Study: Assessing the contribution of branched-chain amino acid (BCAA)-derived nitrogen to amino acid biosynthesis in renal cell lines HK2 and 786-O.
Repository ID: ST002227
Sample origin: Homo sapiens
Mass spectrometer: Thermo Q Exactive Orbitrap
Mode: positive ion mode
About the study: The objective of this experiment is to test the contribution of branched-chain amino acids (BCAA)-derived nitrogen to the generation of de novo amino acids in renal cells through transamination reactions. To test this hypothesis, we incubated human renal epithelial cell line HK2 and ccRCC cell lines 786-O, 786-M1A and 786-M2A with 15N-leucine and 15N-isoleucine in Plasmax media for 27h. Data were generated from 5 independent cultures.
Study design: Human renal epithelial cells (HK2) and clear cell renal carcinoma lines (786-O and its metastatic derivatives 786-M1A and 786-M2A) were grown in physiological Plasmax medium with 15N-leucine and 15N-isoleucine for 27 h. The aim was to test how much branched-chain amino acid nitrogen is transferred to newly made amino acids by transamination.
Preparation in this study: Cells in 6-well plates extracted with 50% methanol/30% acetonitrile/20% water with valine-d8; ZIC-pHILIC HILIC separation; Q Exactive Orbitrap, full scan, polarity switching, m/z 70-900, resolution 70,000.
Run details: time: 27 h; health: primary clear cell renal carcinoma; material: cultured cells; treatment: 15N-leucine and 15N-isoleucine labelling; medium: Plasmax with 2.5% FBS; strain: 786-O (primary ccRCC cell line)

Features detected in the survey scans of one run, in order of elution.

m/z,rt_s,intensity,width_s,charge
170.059,305,1.9e5,20,-
475.131,305,1.8e5,17,-
460.147,305,1.2e5,19,-
127.111,305,7.9e4,62,-
98.984,306,6.0e5,28,-
250.050,306,5.1e5,35,1
132.080,306,4.7e5,22,-
144.080,306,4.4e5,19,-
416.183,306,3.0e5,14,1
445.163,306,1.7e5,26,-
531.096,306,8.8e4,17,-
156.101,306,8.1e4,77,-
177.069,306,7.6e4,24,-
260.184,306,7.5e4,12,-
84.044,308,1.0e6,5,-
249.060,308,7.5e5,22,1
206.094,308,2.6e5,18,-
315.157,308,2.5e5,24,-
355.024,308,1.8e5,26,-
409.185,308,1.2e5,13,-
254.993,308,9.8e4,63,-
150.037,308,9.0e4,86,-
136.021,309,5.7e5,14,-
218.091,309,1.2e5,21,-
144.138,309,8.7e4,14,-
432.067,309,7.6e4,56,-
236.072,310,2.2e5,31,-
215.138,310,7.8e4,56,-
188.091,310,7.6e4,20,-
190.049,311,1.7e5,94,-
143.162,314,6.5e5,6,-
316.187,315,1.2e5,32,-
155.117,315,8.9e4,78,-
103.086,316,8.3e4,54,-
112.050,318,1.8e5,23,-
127.050,318,1.3e5,44,-
129.102,318,1.3e5,41,-
104.107,319,1.3e5,28,-
270.180,319,1.1e5,63,-
142.152,319,8.9e4,9,-
98.984,322,5.6e5,17,-
217.067,323,2.1e5,32,-
348.988,323,1.1e5,24,-
266.074,323,1.1e5,21,-
168.122,323,8.5e4,67,-
122.081,325,1.5e5,62,-
142.163,325,1.0e5,17,-
142.153,325,1.0e5,19,-
167.106,325,8.5e4,76,-
350.985,327,8.0e4,28,-
584.471,328,8.8e4,55,-
128.143,329,6.7e5,6,-
274.909,329,1.3e5,27,-
142.154,329,7.5e4,10,-
109.064,331,7.8e4,62,-
173.091,333,2.4e5,55,-
100.112,335,1.0e6,13,-
88.075,335,5.8e5,22,-
148.096,335,3.8e5,28,-
252.002,335,7.9e4,60,-
98.984,336,5.7e5,13,-
158.080,336,1.5e5,81,-
338.265,337,1.1e5,32,-
129.077,337,9.2e4,49,-
125.130,338,7.4e5,6,-
335.156,338,2.6e5,146,-
202.042,338,1.4e5,10,-
200.200,338,1.0e5,71,-
164.136,338,9.1e4,76,-
118.081,340,1.6e5,10,-
212.062,340,1.2e5,12,-
237.169,340,9.1e4,75,-
268.013,340,8.0e4,9,-
98.984,341,5.2e5,5,-
170.096,341,1.3e5,116,-
612.179,341,8.4e4,49,-
100.112,342,1.0e6,8,-
126.131,342,3.8e5,5,-
126.152,342,2.1e5,5,-
210.092,342,1.4e5,13,-
404.299,342,1.3e5,21,-
118.100,342,1.3e5,5,-
191.110,344,2.7e5,100,-
257.073,344,1.4e5,20,-
174.038,344,1.1e5,18,-
96.080,344,1.1e5,28,-
143.039,344,8.0e4,28,-
268.153,345,7.6e4,8,-
166.107,346,6.3e5,18,-
260.221,346,1.8e5,95,-
264.158,346,1.6e5,31,-
283.164,346,1.4e5,43,-
366.282,346,8.9e4,11,-
115.075,346,8.2e4,14,-
260.184,346,8.2e4,51,-
98.984,347,6.0e5,6,-
88.075,347,5.4e5,5,-
126.140,347,5.3e5,19,-
203.138,347,3.8e5,23,-
126.150,347,3.6e5,6,-
126.122,347,2.7e5,11,-
162.049,347,2.2e5,19,-
251.174,347,1.7e5,37,-
228.122,347,1.6e5,27,-
126.119,347,1.6e5,5,-
117.067,347,1.5e5,6,-
383.216,347,1.1e5,63,-
185.128,347,1.1e5,77,-
221.137,347,1.0e5,83,-
112.069,347,8.3e4,81,-
230.139,347,7.8e4,100,-
200.127,347,7.7e4,71,-
261.120,349,9.8e5,149,-
126.131,349,5.5e5,11,-
126.142,349,2.7e5,15,-
444.085,349,2.3e5,22,-
446.082,349,2.1e5,22,-
126.144,349,1.2e5,14,-
228.058,349,9.7e4,15,-
216.122,349,9.0e4,20,-
150.127,349,8.8e4,22,-
453.139,349,7.9e4,9,-
159.112,350,4.9e5,22,-
454.132,350,3.6e5,19,-
193.094,350,2.7e5,29,-
289.255,350,2.4e5,33,-
412.349,350,2.3e5,23,-
250.117,350,1.1e5,11,-
456.130,350,9.8e4,19,-
213.159,350,9.2e4,13,-
438.303,350,9.1e4,13,-
131.117,350,7.8e4,23,-
318.154,350,7.8e4,13,-
356.216,351,8.2e5,18,1
342.201,351,1.9e5,23,-
224.127,351,1.1e5,17,-
317.286,351,8.8e4,14,-
448.079,351,8.4e4,9,-
212.009,351,8.3e4,20,-
117.091,351,8.1e4,67,-
188.127,351,7.8e4,18,-
118.051,351,7.8e4,15,-
196.080,353,3.7e5,54,-
170.099,353,3.0e5,20,-
262.123,353,1.6e5,52,-
245.149,353,8.5e4,63,-
174.112,353,8.2e4,15,-
394.188,353,8.0e4,13,-
88.075,354,5.5e5,11,-
232.190,354,3.3e5,101,-
452.135,354,3.3e5,23,-
79.124,354,2.7e5,19,-
302.146,354,1.7e5,23,-
138.066,354,1.4e5,105,-
250.987,354,1.2e5,16,-
399.211,354,1.1e5,23,-
277.094,354,1.1e5,18,-
244.117,354,8.2e4,10,-
286.016,354,8.1e4,10,-
202.107,354,7.6e4,77,-
98.984,355,5.6e5,9,-
126.122,355,4.0e5,9,-
400.242,355,2.3e5,99,-
213.093,355,2.2e5,31,-
103.124,355,2.2e5,19,-
257.148,355,2.1e5,90,-
306.180,355,2.0e5,32,-
126.147,355,1.2e5,13,-
333.187,355,1.2e5,11,-
337.223,355,1.1e5,20,-
171.089,355,8.8e4,11,-
111.044,355,8.6e4,10,-
126.152,356,2.5e5,10,-
204.113,356,1.1e5,15,-
260.127,356,9.5e4,35,-
144.138,356,7.7e4,6,-
732.549,356,7.7e4,18,-
455.136,356,7.5e4,15,-
212.103,358,2.4e5,28,-
175.057,358,1.8e5,14,-
239.148,358,1.6e5,14,-
571.458,358,8.2e4,23,-
210.169,358,8.0e4,9,-
344.314,358,8.0e4,24,-
196.864,358,7.7e4,11,-
212.105,359,3.1e5,43,-
538.161,359,1.4e5,95,1
292.034,359,1.3e5,19,-
395.354,359,9.0e4,22,-
198.861,359,8.9e4,10,-
198.112,360,1.4e5,82,-
188.175,360,1.3e5,27,-
365.205,360,8.7e4,5,-
192.074,361,1.4e5,8,-
220.177,361,1.1e5,20,-
428.237,363,9.8e4,10,-
98.984,364,5.5e5,19,-
88.075,365,6.4e5,39,-
114.128,365,3.1e5,20,-
87.044,365,1.4e5,94,-
